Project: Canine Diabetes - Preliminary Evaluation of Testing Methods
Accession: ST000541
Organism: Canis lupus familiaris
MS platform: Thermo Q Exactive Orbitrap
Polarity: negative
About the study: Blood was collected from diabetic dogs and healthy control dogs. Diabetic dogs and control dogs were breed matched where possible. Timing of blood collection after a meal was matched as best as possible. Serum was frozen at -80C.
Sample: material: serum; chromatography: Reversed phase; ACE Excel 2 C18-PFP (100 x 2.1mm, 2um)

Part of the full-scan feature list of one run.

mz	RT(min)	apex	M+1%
824.4176	0.69	1.5e5	-
468.7252	0.69	1.4e5	-
582.6007	0.69	1.3e5	-
603.5706	0.69	1.1e5	-
607.5860	0.69	1.1e5	-
643.5764	0.69	1.0e5	-
230.8107	0.69	1.0e5	-
608.5836	0.69	9.8e4	-
226.8160	0.70	7.0e5	-
191.9950	0.70	4.9e5	-
362.7910	0.70	4.2e5	-
350.7651	0.70	4.0e5	-
172.0228	0.70	3.4e5	-
594.6260	0.70	2.8e5	-
536.6667	0.70	2.4e5	-
408.7244	0.70	2.0e5	-
476.7115	0.70	2.0e5	-
517.6755	0.70	1.9e5	-
356.7566	0.70	1.9e5	-
238.8421	0.70	1.7e5	-
602.5685	0.70	1.5e5	-
646.5434	0.70	1.3e5	-
540.6592	0.70	1.2e5	-
828.4592	0.70	1.2e5	-
546.6960	0.70	1.2e5	-
586.6400	0.70	1.2e5	-
474.6713	0.70	1.2e5	-
592.6295	0.70	8.9e4	-
234.8482	0.70	4.5e5	-
302.8350	0.70	4.4e5	-
236.8449	0.70	4.1e5	-
304.8323	0.70	4.1e5	-
350.8109	0.70	3.6e5	-
420.7501	0.70	3.1e5	-
360.7938	0.70	2.9e5	-
480.7061	0.70	2.8e5	-
364.7882	0.70	2.1e5	-
590.5863	0.70	2.0e5	-
488.7374	0.70	1.9e5	-
430.7782	0.70	1.6e5	-
246.8737	0.70	1.6e5	-
105.9570	0.70	1.5e5	-
606.6532	0.70	1.5e5	-
654.5831	0.70	1.4e5	-
372.8198	0.70	1.2e5	-
370.8226	0.70	1.2e5	-
486.7398	0.70	1.2e5	-
428.7815	0.70	1.1e5	-
216.8333	0.70	1.1e5	-
641.5797	0.70	1.1e5	-
148.9042	0.70	2.3e5	-
244.8765	0.70	2.0e5	-
146.9064	0.70	1.7e5	-
128.9596	0.70	1.7e5	-
120.9279	0.70	1.4e5	-
490.7344	0.70	1.4e5	-
207.0509	0.71	5.4e5	-
85.0290	0.71	3.8e5	-
125.0244	0.71	3.7e5	-
161.9940	0.71	2.9e5	-
284.8456	0.71	2.2e5	-
738.4648	0.71	1.8e5	-
464.6420	0.71	1.1e5	-
578.5626	0.71	5.6e5	-
810.3921	0.71	4.5e5	-
176.0098	0.71	4.4e5	-
556.5973	0.71	4.2e5	-
790.4289	0.71	3.9e5	-
334.1256	0.71	3.8e5	-
580.5599	0.71	3.2e5	-
808.3983	0.71	2.7e5	-
572.5717	0.71	1.9e5	-
634.5240	0.71	1.3e5	-
568.5795	0.71	1.1e5	-
506.6250	0.71	7.2e5	-
448.6681	0.71	6.8e5	-
678.5052	0.71	6.5e5	-
460.6481	0.71	5.8e5	-
498.6380	0.71	5.7e5	-
576.5652	0.71	5.6e5	-
676.5083	0.71	5.6e5	-
146.9468	0.71	5.4e5	-
798.4164	0.71	5.3e5	-
400.6917	0.71	5.3e5	-
622.5421	0.71	4.9e5	-
518.6068	0.71	4.6e5	-
616.5520	0.71	4.4e5	46
402.6892	0.71	4.4e5	-
566.5821	0.71	4.1e5	-
648.5278	0.71	3.9e5	-
458.6510	0.71	3.9e5	-
462.6451	0.71	3.6e5	-
132.8678	0.71	3.6e5	-
520.6059	0.71	3.4e5	-
516.6093	0.71	3.3e5	-
812.3921	0.71	3.1e5	-
134.8653	0.71	3.0e5	-
589.5711	0.71	2.9e5	-
649.5268	0.71	2.9e5	-
647.5292	0.71	2.8e5	-
674.5116	0.71	2.8e5	-
404.6864	0.71	2.7e5	-
736.4635	0.71	2.7e5	-
190.0386	0.71	2.5e5	-
694.4781	0.71	2.5e5	-
636.5203	0.71	2.4e5	-
650.5261	0.71	2.3e5	-
814.3912	0.71	2.3e5	-
734.4665	0.71	2.1e5	-
456.6541	0.71	1.8e5	-
522.6007	0.71	1.7e5	-
450.6650	0.71	1.6e5	-
178.0070	0.71	1.4e5	-
174.0168	0.71	1.4e5	-
342.7334	0.72	6.4e5	-
390.7089	0.72	6.4e5	-
156.8777	0.72	6.4e5	-
344.7307	0.72	5.7e5	-
332.7508	0.72	4.5e5	-
680.5021	0.72	4.4e5	-
272.9919	0.72	3.6e5	-
473.7561	0.72	3.5e5	-
624.7377	0.72	3.4e5	-
610.7284	0.72	3.3e5	-
440.8469	0.72	1.8e5	-
160.0321	0.72	9.0e4	-
415.7973	0.72	5.7e5	-
434.8545	0.72	5.7e5	-
496.8073	0.72	5.2e5	-
413.8007	0.72	4.9e5	-
552.7688	0.72	4.9e5	-
359.8357	0.72	4.7e5	-
554.7649	0.72	4.6e5	-
417.7943	0.72	4.6e5	-
492.8139	0.72	4.1e5	-
612.7257	0.72	3.8e5	-
228.8134	0.72	3.8e5	-
340.7367	0.72	3.7e5	-
140.8725	0.72	3.4e5	-
148.0616	0.72	3.0e5	-
446.8807	0.72	2.9e5	-
556.7637	0.72	2.6e5	-
274.9887	0.72	2.5e5	-
498.8038	0.72	2.2e5	-
148.9438	0.72	2.0e5	-
550.7714	0.72	2.0e5	-
531.7136	0.72	2.0e5	-
271.0068	0.72	6.2e5	-
376.8965	0.72	6.1e5	-
332.9471	0.72	5.7e5	-
322.9323	0.72	5.0e5	-
330.9489	0.72	4.8e5	-
380.8901	0.72	4.3e5	-
264.9726	0.72	4.3e5	-
328.9655	0.72	4.0e5	-
170.8548	0.72	3.5e5	-
191.9952	0.72	3.5e5	-
338.9633	0.72	3.2e5	-
301.8766	0.72	2.9e5	-
211.0791	0.72	2.9e5	-
231.0094	0.72	2.7e5	-
350.0164	0.72	2.2e5	-
234.9991	0.72	2.1e5	-
243.9181	0.72	2.0e5	-
217.1169	0.73	6.5e5	-
283.0008	0.73	4.9e5	-
146.0590	0.73	4.4e5	-
312.8829	0.73	4.0e5	-
393.0808	0.73	3.6e5	-
79.9565	0.73	3.4e5	-
128.0354	0.73	3.4e5	-
249.9536	0.73	2.9e5	-
357.0598	0.73	2.6e5	-
146.9936	0.73	2.4e5	-
334.9434	0.73	2.3e5	-
273.0042	0.73	2.2e5	-
182.9505	0.73	5.0e5	-
275.0535	0.73	3.6e5	-
160.0381	0.73	2.9e5	-
147.0298	0.73	7.0e5	-
157.0141	0.73	5.9e5	-
285.0543	0.73	5.3e5	-
341.0163	0.73	4.0e5	-
233.0242	0.73	3.2e5	-
343.0144	0.73	3.0e5	-
219.0445	0.73	2.8e5	-
81.9778	0.73	2.7e5	-
196.0146	0.73	1.5e5	-
357.1035	0.73	1.5e5	-
219.0146	0.74	4.4e5	-
157.0086	0.74	3.7e5	-
130.9986	0.74	3.6e5	-
141.0194	0.74	3.0e5	-
189.0038	0.74	6.0e5	-
207.0149	0.74	4.7e5	-
314.8801	0.74	3.4e5	-
127.0036	0.74	2.9e5	-
150.0229	0.74	1.3e5	-
161.0092	0.74	6.7e5	-
239.0413	0.74	5.2e5	-
204.9994	0.74	2.9e5	-
232.9817	0.74	1.2e5	-
183.0069	0.74	7.0e5	-
365.0901	0.74	5.8e5	-
237.0251	0.74	5.0e5	-
267.0357	0.74	4.7e5	-
99.0084	0.74	4.5e5	-
100.0163	0.74	4.2e5	-
410.0993	0.74	3.5e5	-
409.0800	0.74	2.8e5	-
194.0391	0.74	2.6e5	-
185.0037	0.74	2.3e5	-
230.9841	0.74	1.8e5	-
119.0542	0.74	1.1e5	-
547.1694	0.75	5.8e5	-
205.0521	0.75	5.8e5	-
187.0374	0.75	5.2e5	-
167.9973	0.75	5.1e5	-
205.0352	0.75	3.6e5	-
162.0409	0.75	2.3e5	-
347.0783	0.75	1.9e5	-
364.0930	0.75	1.2e5	-
209.0303	0.75	5.9e5	-
251.0409	0.75	4.6e5	-
554.1585	0.75	4.4e5	-
140.9863	0.75	4.1e5	-
305.0547	0.75	3.8e5	-
132.0301	0.75	3.5e5	-
111.0085	0.75	2.1e5	-
140.0024	0.75	1.8e5	-
258.0447	0.75	8.8e4	-
403.0812	0.75	6.8e5	-
383.1000	0.75	5.4e5	-
313.0415	0.75	3.4e5	-
125.9907	0.75	2.8e5	-
447.0320	0.75	2.5e5	-
352.0933	0.75	2.4e5	-
157.0273	0.75	2.2e5	-
405.0806	0.75	2.1e5	-
339.1102	0.75	2.1e5	-
546.1729	0.75	9.6e4	-
242.0515	0.76	6.9e5	-
240.0331	0.76	6.3e5	-
351.0735	0.76	5.6e5	-
147.0492	0.76	3.4e5	-
379.0690	0.76	2.8e5	-
168.9812	0.76	2.7e5	-
449.0297	0.76	2.5e5	-
126.9955	0.76	2.2e5	-
402.0851	0.76	1.7e5	-
274.0248	0.76	1.6e5	-
321.0275	0.76	1.3e5	-
350.0303	0.76	1.1e5	-
356.8320	0.76	1.0e5	-
154.8984	0.76	7.0e5	-
125.9948	0.76	6.0e5	-
101.0242	0.76	5.9e5	-
294.0696	0.76	5.9e5	-
94.9804	0.76	3.1e5	-
457.1014	0.76	3.0e5	-
293.0319	0.76	2.2e5	-
321.0443	0.76	2.2e5	-
303.0022	0.76	2.1e5	-
249.0421	0.76	1.9e5	-
146.8668	0.76	1.8e5	-
309.0993	0.76	1.6e5	-
286.0594	0.76	1.6e5	-
242.0793	0.76	5.0e5	-
381.0847	0.76	2.7e5	-
130.0510	0.76	1.6e5	-
176.0056	0.76	9.2e4	-
171.0412	0.77	5.7e5	-
156.8954	0.77	5.1e5	-
114.9842	0.77	3.1e5	-
278.0926	0.77	3.0e5	-
321.0633	0.77	2.3e5	-
203.9834	0.77	2.3e5	-
247.0260	0.77	2.3e5	-
214.7008	0.77	2.1e5	-
288.0527	0.77	2.0e5	-
84.9507	0.77	1.9e5	-
511.1286	0.77	1.9e5	-
178.8155	0.77	1.5e5	-
297.0734	0.77	5.6e5	-
256.0595	0.77	4.4e5	-
187.0190	0.77	3.7e5	-
309.0639	0.77	2.8e5	-
307.0475	0.77	2.2e5	-
263.0196	0.77	2.0e5	-
167.0127	0.77	2.0e5	-
503.1434	0.77	1.8e5	-
157.0618	0.77	1.8e5	-
275.0921	0.77	1.6e5	-
369.0845	0.77	1.5e5	-
161.0264	0.77	1.3e5	-
117.0363	0.77	3.3e5	-
299.0702	0.77	2.2e5	-
301.0035	0.77	2.0e5	-
265.0737	0.77	1.7e5	-
343.0899	0.77	1.5e5	-
339.0736	0.77	1.4e5	-
419.1785	0.77	1.2e5	-
212.0235	0.77	1.1e5	-
251.0214	0.77	9.3e4	-
166.0344	0.78	6.2e5	-
234.0662	0.78	5.8e5	-
204.0041	0.78	4.7e5	-
293.0684	0.78	4.5e5	-
166.0179	0.78	3.5e5	-
223.9945	0.78	3.0e5	-
279.9554	0.78	2.0e5	-
144.8694	0.78	1.9e5	-
244.0266	0.78	1.7e5	-
281.9526	0.78	1.7e5	-
206.0016	0.78	1.7e5	-
215.3594	0.78	1.7e5	-
250.0934	0.78	1.5e5	-
263.0575	0.78	1.1e5	-
349.9613	0.78	1.1e5	-
116.0399	0.78	9.0e4	-
216.9538	0.78	3.8e5	-
254.0141	0.78	3.2e5	-
256.0128	0.78	2.9e5	-
172.0730	0.78	1.7e5	-
221.9507	0.78	1.7e5	-
225.9863	0.78	1.6e5	-
280.0310	0.78	1.1e5	-
347.9637	0.78	1.1e5	-
307.0842	0.78	9.8e4	-
252.9438	0.78	9.2e4	-
143.0464	0.78	8.6e4	-
290.0058	0.78	5.7e5	-
71.0131	0.78	4.6e5	-
292.0029	0.78	3.1e5	-
283.9675	0.78	1.6e5	-
250.9470	0.78	1.2e5	-
270.0549	0.78	1.2e5	-
357.1149	0.78	1.1e5	-
89.0753	0.78	1.1e5	-
158.8926	0.78	9.8e4	-
273.9388	0.78	9.4e4	-
74.0241	0.78	8.7e4	-
286.0659	0.79	2.7e5	-
116.0464	0.79	2.2e5	-
175.0850	0.79	2.0e5	-
311.0733	0.79	1.6e5	-
306.9685	0.79	8.8e4	-
182.9966	0.79	8.5e4	-
310.1254	0.79	8.3e4	-
377.0854	0.79	3.2e5	-
245.0427	0.79	3.0e5	-
136.8773	0.79	2.9e5	-
307.1150	0.79	2.6e5	-
204.9053	0.79	1.8e5	-
379.0835	0.79	1.5e5	-
184.9471	0.79	1.3e5	-
158.8468	0.79	1.3e5	-
349.1836	0.79	1.2e5	-
218.0782	0.79	1.1e5	-
244.0405	0.79	9.9e4	-
293.0491	0.79	8.9e4	-
148.9437	0.79	5.7e5	-
271.0671	0.79	5.6e5	15
333.0594	0.79	5.2e5	14
242.0425	0.79	2.1e5	-
272.9534	0.79	1.8e5	-
154.9281	0.79	1.3e5	-
258.9235	0.79	1.2e5	-
140.8723	0.79	1.2e5	-
260.1252	0.79	1.2e5	-
206.9022	0.79	1.2e5	-
190.8962	0.79	1.1e5	-
346.0911	0.79	1.0e5	-
237.0147	0.79	8.6e4	-
266.9810	0.80	5.4e5	7
201.8020	0.80	4.4e5	-
264.0836	0.80	3.2e5	-
193.8156	0.80	2.3e5	-
88.9651	0.80	2.0e5	-
134.0126	0.80	1.6e5	-
308.9307	0.80	1.2e5	-
342.1038	0.80	1.2e5	-
310.9279	0.80	1.0e5	-
198.8398	0.80	9.0e4	-
225.0251	0.80	6.4e5	5
247.0070	0.80	3.6e5	-
102.0558	0.80	2.3e5	-
196.0283	0.80	2.3e5	-
197.0128	0.80	2.0e5	-
250.9713	0.80	1.7e5	-
236.9630	0.80	1.6e5	-
196.8423	0.80	1.3e5	-
274.9510	0.80	1.2e5	-
313.0229	0.80	1.0e5	-
370.0481	0.80	1.0e5	-
487.1278	0.80	9.6e4	-
308.0987	0.80	4.7e5	-
188.0316	0.80	3.2e5	-
154.9189	0.80	2.2e5	-
238.9605	0.80	2.1e5	-
